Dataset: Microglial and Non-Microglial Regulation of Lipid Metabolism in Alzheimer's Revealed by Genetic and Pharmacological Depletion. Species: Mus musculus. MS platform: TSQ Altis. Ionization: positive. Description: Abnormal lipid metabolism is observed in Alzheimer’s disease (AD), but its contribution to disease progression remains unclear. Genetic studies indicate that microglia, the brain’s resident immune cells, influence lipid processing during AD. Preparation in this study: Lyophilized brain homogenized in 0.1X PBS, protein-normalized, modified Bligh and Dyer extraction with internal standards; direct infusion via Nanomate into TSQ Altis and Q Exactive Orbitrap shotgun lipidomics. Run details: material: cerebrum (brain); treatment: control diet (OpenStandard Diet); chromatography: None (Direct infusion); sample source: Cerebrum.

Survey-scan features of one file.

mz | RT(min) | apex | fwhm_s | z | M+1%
726.7 | 0.05 | 5.8e4 | 12 | - | -
507.9 | 0.06 | 1.1e5 | 12 | - | -
536.6 | 0.07 | 8.4e4 | 7 | - | -
847.5 | 0.09 | 9.4e4 | 3 | - | -
705.8 | 0.09 | 5.3e4 | 6 | - | -
644.9 | 0.10 | 7.2e4 | 2 | - | -
591.7 | 0.11 | 2.1e5 | 7 | - | -
487.4 | 0.11 | 1.1e5 | 8 | - | -
562.6 | 0.12 | 3.4e5 | 10 | - | -
550.3 | 0.12 | 1.5e5 | 5 | - | -
554.4 | 0.12 | 8.1e4 | 8 | - | -
702.9 | 0.12 | 6.0e4 | 3 | - | -
691.6 | 0.12 | 3.7e4 | 6 | - | -
692.5 | 0.15 | 8.4e4 | 4 | - | -
553.4 | 0.15 | 5.4e4 | 7 | - | -
727.8 | 0.15 | 3.8e4 | 4 | - | -
556.9 | 0.16 | 3.7e5 | 4 | - | -
632.4 | 0.16 | 6.0e4 | 5 | - | -
491.6 | 0.17 | 9.0e4 | 4 | - | -
689.0 | 0.17 | 7.4e4 | 6 | - | -
719.7 | 0.20 | 6.0e4 | 9 | - | -
739.9 | 0.20 | 5.3e4 | 4 | - | -
802.0 | 0.20 | 3.4e4 | 4 | - | -
